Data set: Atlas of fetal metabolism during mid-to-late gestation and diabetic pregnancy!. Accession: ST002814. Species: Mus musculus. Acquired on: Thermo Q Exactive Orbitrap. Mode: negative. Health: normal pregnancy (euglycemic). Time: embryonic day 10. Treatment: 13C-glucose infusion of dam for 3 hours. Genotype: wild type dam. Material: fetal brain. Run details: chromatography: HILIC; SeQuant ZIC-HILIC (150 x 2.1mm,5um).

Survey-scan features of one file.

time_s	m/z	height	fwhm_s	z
1147	189.9576	1.1e4	239	-
1151	118.9502	1.8e4	280	-
1154	182.9877	6.8e4	67	-
1158	182.9356	8.5e4	74	-
1158	184.9324	2.8e4	71	-
1158	94.9690	1.7e4	60	-
1158	520.8081	1.2e4	221	-
1161	94.9817	1.3e4	60	-
1165	354.8780	6.9e4	297	-
1165	184.9888	2.6e4	60	-
1165	255.9182	2.1e4	287	-
1165	410.8351	1.7e4	284	-
1165	256.9155	1.6e4	277	-
1169	246.9293	5.8e4	290	-
1169	294.9234	9.0e3	252	-
1172	184.8949	2.1e4	28	-
1172	247.9111	8.6e3	74	-
1175	194.9514	1.3e5	284	-
1175	154.9461	2.7e4	35	-
1175	142.9619	1.9e4	284	-
1175	296.8822	1.8e4	277	-
1175	498.8264	1.0e4	194	-
1175	136.9608	1.0e4	277	-
1179	276.9009	2.7e4	277	-
1179	300.9040	1.6e4	280	-
1179	316.8921	1.4e4	218	-
1186	182.9380	6.6e4	14	-
1186	160.9636	2.7e4	280	-
1186	123.9452	2.1e4	14	-
1186	143.9144	1.7e4	14	-
1186	272.8827	1.1e4	166	-
1186	256.9018	7.7e3	84	-
1189	176.9409	2.6e4	277	-
1189	141.9651	1.7e4	284	-
1189	290.9273	9.7e3	262	-
1189	278.9220	8.0e3	103	-
1193	178.9745	3.1e4	284	-
1193	318.8571	1.1e4	130	-
1193	169.0856	9.5e3	113	-
1193	184.9370	7.8e3	18	-
1197	352.8938	1.3e4	280	-
1197	182.9428	9.6e3	77	-
1200	183.0295	7.5e4	32	-
1200	182.8991	6.5e4	42	-
1200	332.8957	5.0e4	297	-
1200	96.9959	8.3e3	287	-
1204	185.0264	2.5e4	102	-
1204	206.9365	1.8e4	287	-
1204	95.0162	9.6e3	169	-
1207	372.9141	1.3e4	272	-
1207	258.9473	1.2e4	263	-
1207	430.8186	7.8e3	70	-
1211	134.9843	6.5e4	288	-
1214	183.0279	7.5e4	28	-
1214	182.9380	6.2e4	21	-
1214	184.9347	2.0e4	70	-
1218	348.8607	1.8e4	241	-
1218	370.8420	1.2e4	227	-
1218	195.9508	9.4e3	267	-
1221	254.9304	2.3e4	267	-
1221	194.9635	2.0e4	270	-
1221	388.8912	9.2e3	106	-
1221	366.0468	8.6e3	227	-
1225	133.0170	1.6e4	308	-
1225	272.9292	1.2e4	270	-
1225	231.9145	9.9e3	270	-
1228	182.9902	8.0e4	126	-
1228	182.8969	7.9e4	31	-
1228	252.9434	2.8e4	277	-
1228	184.9870	2.8e4	116	-
1228	154.9461	2.8e4	52	-
1228	192.9749	1.8e4	270	-
1228	232.9365	1.7e4	270	-
1228	94.9545	1.6e4	56	-
1228	94.9824	1.1e4	25	-
1228	266.0377	1.1e4	266	-
1228	166.0764	1.0e4	151	-
1232	182.9467	1.5e4	70	-
1232	358.8372	7.8e3	21	-
1235	316.8816	1.3e4	286	-
1239	198.9486	2.1e4	280	-
1242	154.9710	4.8e4	266	-
1242	174.9661	1.0e4	273	-
1246	183.0278	7.3e4	24	-
1246	394.8593	1.6e4	294	-
1249	370.8925	1.5e4	238	-
1249	182.9814	1.0e4	17	-
1253	182.9560	5.9e4	260	-
1253	492.8600	1.1e4	252	-
1253	336.9058	8.5e3	189	-
1253	234.9566	8.5e3	270	-
1256	182.9346	7.8e4	31	-
1256	182.8985	6.6e4	28	-
1256	184.9313	2.5e4	45	-
1256	182.9965	2.3e4	63	-
1256	276.9255	2.2e4	259	-
1256	184.8953	1.7e4	59	-
1256	94.9553	1.2e4	49	-
1256	338.9011	8.9e3	136	-
1256	117.0395	8.6e3	280	-
1260	164.9383	1.1e4	227	-
1263	212.9495	2.5e4	259	-
1263	268.9199	1.6e4	256	-
1263	447.9953	1.3e4	290	-
1263	414.8829	1.0e4	235	-
1263	492.8337	9.5e3	249	-
1263	278.9221	8.2e3	108	-
1267	154.9585	7.6e4	284	-
1267	182.9912	7.6e4	24	-
1267	182.9380	6.1e4	10	-
1267	168.9600	5.7e4	270	-
1267	251.9467	3.5e4	297	-
1267	172.9756	1.4e4	270	-
1267	333.8954	9.0e3	121	-
1267	94.9629	8.3e3	224	-
1270	228.9270	1.6e4	157	-
1270	166.0297	1.1e4	147	-
1273	183.0280	8.2e4	32	-
1273	95.0161	1.0e4	84	-
1273	178.9500	7.8e3	192	-
1277	173.9690	1.6e4	287	-
1277	96.9587	1.5e4	363	-
1281	154.9460	2.4e4	32	-
1281	315.8849	2.1e4	300	-
1281	174.9734	1.1e4	280	-
1281	152.9260	1.0e4	259	-
1284	78.9576	1.4e4	349	-
1284	350.8939	1.4e4	266	-
1284	227.9151	1.0e4	28	-
1284	135.0650	8.3e3	111	-
1288	243.9800	3.3e4	339	-
1288	292.9159	2.5e4	248	-
1288	182.9469	1.3e4	111	-
1291	152.9700	1.1e4	206	-
1298	83.9928	8.6e3	242	-
1298	134.9805	8.4e3	31	-
1301	232.9489	2.8e4	266	-
1301	212.9621	8.9e3	182	-
1305	182.9267	9.4e3	83	-
1308	129.0373	1.0e4	280	-
1308	227.9152	8.6e3	28	-
1308	448.8699	8.5e3	203	-
1312	234.9320	2.3e4	300	-
1312	288.0699	1.6e4	266	-
1312	216.9150	1.4e4	181	-
1315	182.9379	5.9e4	55	-
1315	372.8758	2.4e4	276	1
1315	312.9094	1.9e4	252	-
1315	354.9033	1.4e4	293	-
1315	150.9583	8.5e3	206	-
1319	526.8470	8.9e3	178	-
1322	125.0231	9.1e3	192	-
1326	152.9823	3.0e4	273	-
1326	200.9321	8.4e3	252	-
1326	124.0503	7.9e3	69	-
1329	83.0237	2.2e4	94	-
1329	328.8874	2.0e4	273	-
1329	121.0394	2.0e4	169	-
1329	182.9795	1.6e4	73	-
1329	322.8615	1.2e4	121	-
1329	208.9528	1.2e4	273	-
1329	75.9932	1.1e4	291	-
1329	82.0284	9.2e3	135	-
1333	125.0343	2.0e4	97	-
1333	192.9281	9.2e3	217	-
1336	182.9815	1.1e4	59	-
1339	183.0304	6.5e4	24	-
1339	185.0288	2.2e4	24	-
1339	95.0045	1.2e4	14	-
1343	112.9346	2.1e4	156	-
1343	272.9160	1.7e4	203	-
1343	245.9770	1.1e4	332	-
1343	190.9423	9.2e3	14	-
1346	76.9900	1.4e4	287	-
1346	237.1337	7.7e3	73	-
1350	182.9875	7.3e4	41	-
1350	74.9924	6.7e4	308	-
1350	176.9348	3.2e4	191	-
1350	94.9820	1.6e4	14	-
1350	115.0500	7.8e3	269	-
1354	284.0482	1.3e4	258	-
1357	114.9503	5.6e4	269	-
1357	188.9535	2.8e4	259	-
1357	190.9178	2.7e4	241	-
1357	132.9830	2.1e4	223	-
1360	222.9143	1.4e5	287	-
1360	140.9643	1.2e5	290	-
1360	180.9571	8.9e4	284	1
1360	134.9598	6.2e4	294	-
1360	148.9606	4.2e4	251	-
1360	256.8902	3.7e4	234	-
1360	268.0708	2.8e4	237	-
1360	214.9330	2.5e4	251	-
1360	158.9748	2.5e4	284	-
1360	150.9368	1.9e4	255	-
1360	168.9476	1.5e4	248	-
1360	174.9401	1.5e4	237	-
1360	290.0163	1.5e4	191	-
1360	113.0343	1.3e4	194	-
1360	240.0218	1.1e4	259	-
